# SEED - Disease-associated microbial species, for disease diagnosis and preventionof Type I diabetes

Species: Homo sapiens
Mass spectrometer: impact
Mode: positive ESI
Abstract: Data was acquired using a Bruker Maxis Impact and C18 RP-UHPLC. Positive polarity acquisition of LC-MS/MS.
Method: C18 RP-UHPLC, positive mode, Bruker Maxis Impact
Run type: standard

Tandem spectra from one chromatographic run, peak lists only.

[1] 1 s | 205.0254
84.9594: 100
98.9865: 52
102.9695: 17
116.9980: 43
120.9816: 5
135.0072: 17
144.9922: 23
153.0194: 9
156.9765: 11
163.0042: 26
174.9852: 22
181.0147: 12
184.9709: 9

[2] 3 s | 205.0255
81.9603: 4
84.9593: 100
98.9861: 62
102.9702: 25
116.9965: 31
119.9955: 4
120.9800: 6
135.0071: 17
138.9936: 5
140.9817: 4
144.9927: 29
153.0179: 10
156.9758: 9
163.0039: 33
174.9855: 29
181.0143: 12
184.9697: 19

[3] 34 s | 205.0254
84.9596: 100
98.9863: 83
101.9862: 7
102.9703: 18
116.9971: 35
120.9785: 6
135.0080: 32
138.9637: 5
144.9926: 41
153.0178: 13
156.9753: 9
163.0027: 26
174.9844: 32
181.0145: 25
184.9733: 9

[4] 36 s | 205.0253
81.9570: 3
84.9592: 100
98.9869: 50
102.9704: 17
116.9977: 39
120.9797: 6
135.0079: 20
138.9633: 7
138.9896: 4
144.9922: 17
153.0191: 11
156.9739: 4
158.9883: 4
163.0028: 15
174.9848: 33
181.0118: 8
184.9694: 9

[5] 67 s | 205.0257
84.9592: 100
98.9864: 55
101.9873: 4
102.9708: 17
116.9978: 31
120.9815: 7
133.9785: 4
135.0083: 28
144.9933: 24
153.0196: 14
156.9742: 7
163.0029: 29
170.9611: 3
174.9856: 16
181.0144: 9
184.9695: 10

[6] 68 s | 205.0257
84.9591: 100
98.9866: 39
102.9703: 24
116.9975: 35
120.9804: 7
135.0081: 22
138.9654: 6
138.9948: 4
144.9918: 17
153.0188: 12
156.9758: 6
163.0038: 15
174.9856: 17
181.0141: 7
184.9713: 9

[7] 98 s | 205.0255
84.9595: 100
98.9864: 36
102.9690: 14
105.0352: 4
116.9965: 24
120.9807: 7
135.0080: 17
138.9651: 5
144.9933: 20
153.0209: 9
156.9746: 9
158.9921: 3
163.0020: 18
174.9861: 23
181.0157: 7
184.9684: 7
192.9580: 3
200.9466: 3

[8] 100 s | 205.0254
84.9596: 100
98.9859: 61
102.9706: 23
116.9972: 39
120.9811: 8
135.0077: 32
138.9639: 7
144.9928: 20
153.0194: 16
156.9743: 8
163.0037: 31
174.9861: 26
175.9858: 4
181.0147: 18
184.9689: 10

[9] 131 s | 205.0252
84.9593: 100
98.9859: 58
102.9693: 19
116.9974: 40
120.9814: 8
135.0088: 22
138.9646: 9
144.9925: 26
153.0179: 11
156.9750: 12
158.9927: 4
163.0028: 21
170.9613: 4
174.9869: 24
181.0157: 10
184.9699: 14

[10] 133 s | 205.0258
84.9595: 100
98.9864: 64
101.9853: 4
102.9705: 26
116.9969: 42
120.9803: 9
135.0065: 32
138.9634: 5
144.9918: 24
153.0200: 16
156.9769: 7
163.0025: 20
174.9854: 31
181.0161: 11
184.9685: 10

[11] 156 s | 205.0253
84.9593: 100
98.9862: 73
102.9695: 25
108.0442: 12
112.9483: 8
116.9966: 30
132.0558: 5
135.0090: 32
140.0134: 5
144.9931: 31
153.0190: 18
153.9742: 6
156.0103: 7
156.9758: 14
163.0054: 24
171.9902: 6
174.9859: 38
179.0095: 5
181.0162: 9
184.9693: 8
189.9970: 10

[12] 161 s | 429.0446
250.0102: 8
290.0121: 10
308.9756: 9
318.8787: 5
326.9914: 25
327.9941: 8
345.0008: 65
346.0024: 8
346.9982: 8
352.8752: 4
363.0123: 100
364.0121: 11
365.0139: 7
368.8763: 4
370.8871: 6
387.0211: 7
388.8927: 7
405.0286: 4

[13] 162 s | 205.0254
56.9644: 4
84.9600: 100
92.0488: 16
93.0579: 7
97.9367: 8
98.9867: 46
102.9701: 15
107.0612: 6
108.0453: 28
112.9494: 6
115.9502: 5
116.9977: 42
120.9804: 8
130.9632: 7
132.0550: 5
133.0659: 4
135.0078: 22
138.9656: 7
144.9915: 29
153.0169: 13
153.9742: 10
156.0119: 4
156.9749: 14
163.0021: 11
171.9862: 14
173.9859: 5
174.9848: 32
181.0135: 10
184.9723: 5
189.9951: 18

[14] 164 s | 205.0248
84.9595: 100
98.9860: 38
102.9704: 27
116.9974: 38
120.9806: 8
135.0075: 27
144.9920: 19
153.0192: 9
156.9719: 10
163.0027: 20
171.9846: 3
174.9864: 22
181.0131: 9
184.9676: 6

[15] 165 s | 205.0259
84.9598: 100
98.9861: 76
102.9704: 24
116.9968: 44
120.9776: 5
135.0079: 24
144.9934: 19
153.0181: 14
156.9774: 9
163.0029: 23
174.9846: 28
181.0125: 12
184.9716: 10

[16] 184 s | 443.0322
322.9666: 8
323.9730: 4
324.9637: 6
338.9026: 7
340.9777: 20
342.9803: 6
358.9895: 100
359.9904: 12
360.9860: 36
370.8852: 4
375.9756: 4
377.0005: 90
378.0023: 13
378.9988: 24
379.9915: 5
401.0119: 8

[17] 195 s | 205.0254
84.9594: 100
98.9867: 55
102.9698: 20
116.9976: 37
118.0033: 4
120.9799: 4
135.0076: 23
138.9891: 5
144.9932: 25
153.0195: 13
156.9761: 4
163.0030: 34
174.9853: 20
181.0118: 14
184.9693: 9

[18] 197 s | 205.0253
56.9669: 5
84.9588: 100
98.9859: 54
102.9704: 21
116.9977: 39
120.9784: 6
135.0063: 24
144.9926: 34
153.0218: 12
156.9760: 8
163.0040: 41
174.9866: 27
181.0143: 9
184.9681: 12

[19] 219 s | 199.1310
97.0051: 6
106.9908: 18
116.9785: 6
120.9550: 9
125.0035: 8
137.9824: 5
138.9649: 20
140.9601: 11
155.9892: 6
156.9728: 31
158.9712: 24
170.9674: 6
174.0032: 8
174.9826: 100
175.9816: 10
176.9810: 56
177.9819: 7
192.9939: 8
194.9931: 22

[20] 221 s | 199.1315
97.0062: 9
105.0346: 5
106.9914: 13
116.9754: 6
125.0018: 10
138.9637: 21
140.9595: 12
155.9883: 5
156.9729: 40
158.9703: 24
170.9657: 6
174.0012: 5
174.9832: 100
175.9746: 6
176.9819: 66
192.9856: 6
194.9925: 16

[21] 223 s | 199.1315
84.9584: 5
97.0052: 5
106.9912: 5
116.9763: 4
125.0026: 13
134.9908: 6
138.9624: 16
140.9609: 10
152.9532: 4
155.9906: 9
156.9747: 27
158.9716: 24
168.9661: 4
170.9646: 5
174.0002: 11
174.9843: 100
175.9762: 9
176.9823: 71
177.9856: 6
192.9914: 12
194.9124: 4
194.9912: 23
199.1302: 7

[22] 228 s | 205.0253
84.9594: 100
98.9863: 49
102.9700: 19
116.9970: 40
120.9811: 5
135.0067: 15
138.9647: 4
138.9899: 4
144.9935: 27
153.0185: 6
156.9760: 6
163.0036: 41
174.9854: 22
181.0173: 6
184.9725: 5
200.9485: 5

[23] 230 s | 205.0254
65.0394: 7
84.9596: 100
92.0506: 18
93.0550: 8
98.9867: 43
102.9693: 17
107.0607: 9
108.0442: 38
110.0590: 8
116.9973: 40
120.9801: 6
133.0650: 6
135.0078: 21
138.9627: 6
138.9892: 5
140.0167: 9
144.9940: 12
153.0177: 11
156.0116: 11
156.9751: 5
161.0472: 7
163.0049: 31
170.0539: 16
172.0850: 12
174.9840: 16
180.0111: 8
181.0134: 8
184.9684: 11
194.0244: 13
197.0112: 7
198.0223: 12

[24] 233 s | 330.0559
84.9576: 46
92.0477: 30
105.0359: 20
108.0460: 86
127.0501: 35
149.0605: 61
154.0600: 24
156.0110: 75
156.0770: 100
195.9724: 22
212.0362: 25
214.0830: 44
230.0510: 37
240.9237: 21
248.0539: 43
268.9242: 29
288.9269: 20
299.9048: 32
304.9502: 21
311.0783: 60
312.0794: 26

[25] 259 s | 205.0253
84.9595: 100
98.9865: 40
102.9685: 21
116.9964: 42
120.9816: 10
135.0084: 16
138.9918: 8
144.9918: 24
153.0177: 9
156.9734: 4
163.0040: 38
174.9846: 10
181.0135: 13
184.9709: 5

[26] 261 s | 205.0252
84.9591: 100
98.9856: 72
101.9850: 4
102.9706: 21
116.9989: 29
120.9838: 5
135.0081: 28
138.9606: 4
144.9920: 26
153.0170: 6
163.0023: 37
174.9843: 10
181.0138: 12
184.9703: 5

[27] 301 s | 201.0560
98.9866: 15
102.9699: 8
106.9915: 9
125.0074: 15
135.0073: 14
140.9619: 15
155.9856: 12
156.0804: 9
158.9707: 14
174.9862: 24
176.9820: 53
178.9805: 8
184.1119: 100
185.1160: 13
194.9924: 33
196.1124: 11

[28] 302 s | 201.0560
84.9583: 13
98.9878: 13
116.9951: 5
125.0036: 7
132.9646: 8
135.0093: 6
140.9615: 6
156.0833: 6
158.9706: 18
163.9618: 6
174.0016: 8
174.9856: 12
175.9740: 11
176.9821: 43
184.1131: 100
185.1153: 16
194.9918: 16
196.1127: 13

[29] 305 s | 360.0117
60.0813: 3
84.9603: 5
105.0333: 4
268.0979: 100
269.1029: 20
286.1097: 8
322.1078: 71
323.1071: 4

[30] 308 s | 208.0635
70.9799: 12
84.9586: 9
88.9914: 7
98.9862: 5
116.9965: 2
120.9554: 3
138.9632: 2
154.0644: 3
156.0812: 4
156.9734: 5
157.0851: 3
174.9857: 16
176.9810: 4
184.1130: 100
184.9707: 4
185.1148: 11
196.1118: 4
197.0524: 2
